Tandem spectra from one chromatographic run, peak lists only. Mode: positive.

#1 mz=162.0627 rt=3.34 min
mz                 Relative intensity
=====================================
116.0529           999
144.0477           433
89.0428            409
120.0477           147
145.0497           72
134.0628           66
117.0563           52
92.0535            48
129.0477           37
94.0686            35

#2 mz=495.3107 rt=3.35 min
mz                 Relative intensity
=====================================
493.2830           999
265.0887           648
466.2707           392
155.1213           363
229.2053           232
251.0732           230
478.2719           168
467.2740           164
421.2135           160
112.1153           152
266.0910           151
129.1424           123
225.0931           116
452.2557           115
464.2570           102
120.0841           84
214.1929           77
479.2730           72
100.0791           70
350.1779           67
450.2415           65
253.0903           57

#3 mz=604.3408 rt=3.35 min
mz                 Relative intensity
=====================================
520.2817           999
206.1201           745
550.2918           717
275.1774           384
521.2849           350
150.0946           306
180.1051           288
551.2942           285
586.3137           281
532.2824           236
568.3026           230
384.2296           212
442.2721           172
366.2186           163
277.1930           151
198.1156           141
425.2457           141
587.3178           122
216.1261           117
162.0947           114
533.2850           94
207.1228           85

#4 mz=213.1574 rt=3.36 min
mz                 Relative intensity
=====================================
135.1205           999
93.0740            304
107.0892           236
79.0585            191
133.1042           130
91.0579            108
105.0472           100
195.0947           74
149.1348           60
83.0534            59
97.0669            58
136.1244           47
153.1287           36
125.0645           35
81.0736            32
121.0679           32

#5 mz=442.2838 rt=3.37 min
mz                 Relative intensity
=====================================
206.1204           999
205.1364           180
277.1943           170
207.1235           138
276.2095           130
294.2198           116
107.0528           108
425.2456           96
220.1359           75
72.0856            46
223.1470           46
149.0630           41
278.1970           33

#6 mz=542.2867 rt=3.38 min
mz                 Relative intensity
=====================================
265.1568           999
295.1672           867
279.1730           783
313.1784           762
187.1470           597
218.1047           586
458.2303           521
331.1884           462
279.1363           405
200.0952           390
293.1526           380
251.1420           362
269.1526           348
236.1145           298
86.1010            285
323.1617           262
221.1318           244
184.0627           228
169.1367           217
261.1265           212
191.0735           208
166.0900           190

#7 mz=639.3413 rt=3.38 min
mz                 Relative intensity
=====================================
341.1880           999
359.1994           811
311.1779           742
217.1209           644
264.1251           592
440.2204           534
470.2325           499
369.1827           480
585.2947           432
339.1734           419
282.1368           396
387.1939           360
488.2419           338
555.2845           313
377.2105           288
360.2018           232
212.1306           219
342.1937           218
228.1028           189
471.2330           180
586.2958           176
312.1810           172

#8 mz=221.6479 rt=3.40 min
mz                 Relative intensity
=====================================
107.0530           999
162.0582           707
206.1206           250
144.0479           133
134.0633           81
163.0613           70
108.0568           68
116.0530           61
121.0685           50
105.0487           42
148.0422           39
149.0626           33

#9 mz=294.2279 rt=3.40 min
mz                 Relative intensity
=====================================
206.1205           999
107.0530           340
181.0990           251
163.0895           206
134.1000           140
277.1902           136
207.1225           101
110.0765           95
137.0634           71
72.0857            60
108.0551           56
84.0857            51
149.0635           51
197.1353           51
100.0814           45
120.0821           41
86.1000            40
131.1315           39
132.0851           34
166.0912           34
121.0693           32
167.0756           32

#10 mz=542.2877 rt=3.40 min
mz                 Relative intensity
=====================================
265.1570           999
279.1725           714
295.1678           706
313.1783           644
458.2301           535
218.1053           457
187.1457           453
200.0947           398
293.1523           359
331.1895           336
279.1364           301
86.1005            282
236.1149           280
251.1408           264
269.1516           262
221.1320           232
166.0899           207
184.0631           198
169.1372           196
488.2415           193
459.2354           168
266.1601           158

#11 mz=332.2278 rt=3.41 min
mz                 Relative intensity
=====================================
173.1322           999
86.1005            478
70.0698            267
207.0687           250
112.0908           205
175.0425           197
288.2097           147
206.1197           130
245.1678           129
290.1879           117
147.0464           115
128.1102           110
167.0736           108
119.0532           102
120.0842           94
107.0534           83
201.1273           81
84.0854            69
162.0600           65
130.0902           60
132.1066           60
174.1333           60

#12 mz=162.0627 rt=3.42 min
mz                 Relative intensity
=====================================
116.0531           999
144.0483           411
89.0429            387
120.0483           128
134.0638           93
117.0572           72
92.0538            55
145.0515           42
129.0487           38
105.0495           35
90.0456            33
94.0696            32

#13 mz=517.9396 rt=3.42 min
mz                 Relative intensity
=====================================
159.0953           999
289.1418           649
221.0954           391
342.1698           345
374.1949           339
195.0802           279
130.0688           267
257.1154           252
392.2052           246
204.1048           237
267.1008           195
317.1365           184
177.1055           183
180.0685           152
440.2564           147
239.1059           146
245.1526           140
132.0840           135
294.2194           128
160.0989           124
134.0637           123
151.0890           121

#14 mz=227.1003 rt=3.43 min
mz                 Relative intensity
=====================================
167.0735           999
109.1048           173
123.0478           103
81.0746            65
168.0765           64
149.0632           62
152.0498           53
124.0546           42
121.0682           42
107.0542           39
123.1209           37

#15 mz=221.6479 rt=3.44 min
mz                 Relative intensity
=====================================
162.0586           999
107.0527           540
144.0481           199
134.0638           111
206.1203           93
116.0530           85
163.0613           77
148.0425           63
108.0562           36
121.0698           34
72.0863            31

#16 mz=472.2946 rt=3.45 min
mz                 Relative intensity
=====================================
206.1205           999
236.1308           981
137.0630           206
455.2560           191
277.1942           189
235.1468           179
205.1364           170
307.2049           168
237.1343           164
306.2197           153
294.2201           141
207.1235           140
276.2098           140
324.2309           113
107.0527           85
72.0857            82
250.1466           74
456.2594           64
220.1354           61
223.1464           52
253.1569           50
179.0736           42

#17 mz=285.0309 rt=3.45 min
mz                 Relative intensity
=====================================
108.0480           999
156.0149           905
92.0537            606
130.0198           100
110.0628           90
109.0520           57
157.0174           48
120.0595           42
93.0568            34
158.0111           31

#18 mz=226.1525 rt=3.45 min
mz                 Relative intensity
=====================================
167.0736           999
109.1053           727
165.0276           509
224.0416           329
164.0187           142
168.0764           138
81.0736            129
147.0141           112
123.0489           108
123.1210           101
121.0684           92
152.0480           91
110.0736           83
107.0504           78
110.1072           73
107.0908           72
134.0647           70
133.1039           65
105.0731           62
103.0593           54
135.0484           54
109.0669           50

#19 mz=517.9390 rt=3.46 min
mz                 Relative intensity
=====================================
159.0950           999
289.1424           417
120.0848           340
130.0697           299
342.1662           269
229.1567           250
374.1963           224
195.0811           208
136.0787           206
221.0956           193
86.1018            188
201.1260           179
317.1370           176
177.1060           163
257.1124           162
267.0987           152
160.0993           148
180.0703           147
151.0889           139
206.1222           135
132.1057           132
285.1161           131

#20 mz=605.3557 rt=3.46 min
mz                 Relative intensity
=====================================
244.1322           999
187.1472           419
215.1418           308
313.1773           186
391.1986           183
323.1616           182
295.1685           181
236.1162           175
147.0804           174
341.1721           170
331.1885           168
229.1572           146
245.1334           140
349.1988           137
436.2461           111
120.0842           99
279.1375           99
265.1563           97
86.1007            94
293.1519           89
359.1822           89
406.2345           89

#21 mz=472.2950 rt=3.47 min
mz                 Relative intensity
=====================================
206.1205           999
236.1308           955
137.0630           234
235.1468           183
277.1939           168
455.2557           167
205.1363           161
307.2045           154
237.1341           152
207.1236           139
306.2202           132
294.2196           118
276.2094           114
324.2302           108
107.0528           96
72.0855            92
250.1460           74
220.1354           66
456.2591           54
253.1568           49
223.1474           46
179.0731           44

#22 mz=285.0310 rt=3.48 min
mz                 Relative intensity
=====================================
108.0480           999
156.0146           939
92.0535            716
130.0199           104
110.0645           82
157.0167           56
109.0510           44
120.0585           42
158.0100           40
93.0570            35
132.0166           33

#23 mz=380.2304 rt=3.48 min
mz                 Relative intensity
=====================================
187.1471           999
86.1007            268
142.1262           206
101.0747           107
120.0842           102
188.1501           92
143.1212           76
166.0902           61
74.0640            46
215.1422           40
169.1367           36
290.2079           33

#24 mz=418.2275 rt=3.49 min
mz                 Relative intensity
=====================================
159.0946           999
170.0631           458
132.0842           380
130.0685           317
289.1429           187
221.0950           171
195.0789           137
177.1055           136
86.1009            131
160.0990           116
151.0897           109
132.1050           105
134.0632           99
179.0843           95
257.1140           86
342.1669           79
143.1204           77
142.0694           73
136.0789           73
267.1000           69
187.1474           69
180.0680           66

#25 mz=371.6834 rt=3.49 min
mz                 Relative intensity
=====================================
110.0746           999
217.1357           694
86.1004            578
120.0840           464
153.0681           372
245.1300           347
84.0867            279
116.0754           221
175.1216           210
181.0628           191
70.0693            177
171.0260           151
84.0489            145
130.0911           137
142.0363           132
139.0538           129
136.0807           122
207.1154           121
197.1326           116
208.1153           114
154.0641           113
121.0458           111

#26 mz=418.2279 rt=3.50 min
mz                 Relative intensity
=====================================
159.0953           999
170.0635           454
132.0843           391
130.0683           360
86.1011            226
221.0951           171
132.1050           153
289.1428           144
177.1051           137
195.0793           118
134.0645           118
160.0994           107
151.0904           99
136.0787           95
142.0679           80
187.1482           76
180.0696           70
124.0419           69
171.0675           69
120.0845           66
143.1211           65
342.1678           61

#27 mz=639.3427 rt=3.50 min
mz                 Relative intensity
=====================================
263.1419           999
295.1678           813
323.1626           586
265.1572           437
293.1524           402
116.0743           351
313.1783           323
440.2202           319
120.0846           302
279.1363           236
470.2298           211
264.1438           157
331.1892           155
341.1740           149
555.2814           147
296.1714           132
621.3118           121
324.1648           112
585.2925           106
200.0952           99
253.1577           89
281.1519           86

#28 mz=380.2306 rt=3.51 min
mz                 Relative intensity
=====================================
187.1469           999
120.0840           378
86.1004            360
142.1260           251
166.0901           162
188.1473           151
110.0729           130
215.1423           105
289.2038           101
84.0845            87
267.1344           84
130.0683           84
121.0891           80
143.1214           79
101.0736           77
116.0738           72
169.1376           67
156.0788           67
290.2045           65
206.1190           57
84.0501            54
136.0774           53

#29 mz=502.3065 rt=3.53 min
mz                 Relative intensity
=====================================
236.1308           999
137.0631           197
307.2043           187
235.1472           179
237.1340           152
324.2307           141
306.2197           140
485.2667           85
250.1462           79
253.1564           55
72.0857            46
179.0734           40
308.2077           36
486.2694           31
325.2336           30

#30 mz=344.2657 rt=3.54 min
mz                 Relative intensity
=====================================
86.1008            999
185.1678           736
72.0858            277
245.1878           214
239.1294           158
85.0324            152
165.0950           142
95.0905            127
147.0831           103
144.1052           96
120.0845           95
119.0895           86
213.1631           84
84.0856            79
182.0530           79
183.0547           78
229.1551           72
132.1066           69
109.1050           62
110.0750           62
70.0705            60
137.0993           52

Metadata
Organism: Mus musculus
Instrument: impact
Study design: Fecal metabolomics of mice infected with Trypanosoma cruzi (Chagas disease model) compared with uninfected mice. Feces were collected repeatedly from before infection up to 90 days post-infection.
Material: feces
Latitude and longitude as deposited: 32.84 N, 117.26 W
Treatment: uninfected control
Infection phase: post
Time: day 10 post-infection
Extract: 50% methanol
Method: LC-MS C18 positive ESI, maXis Impact
Health: healthy
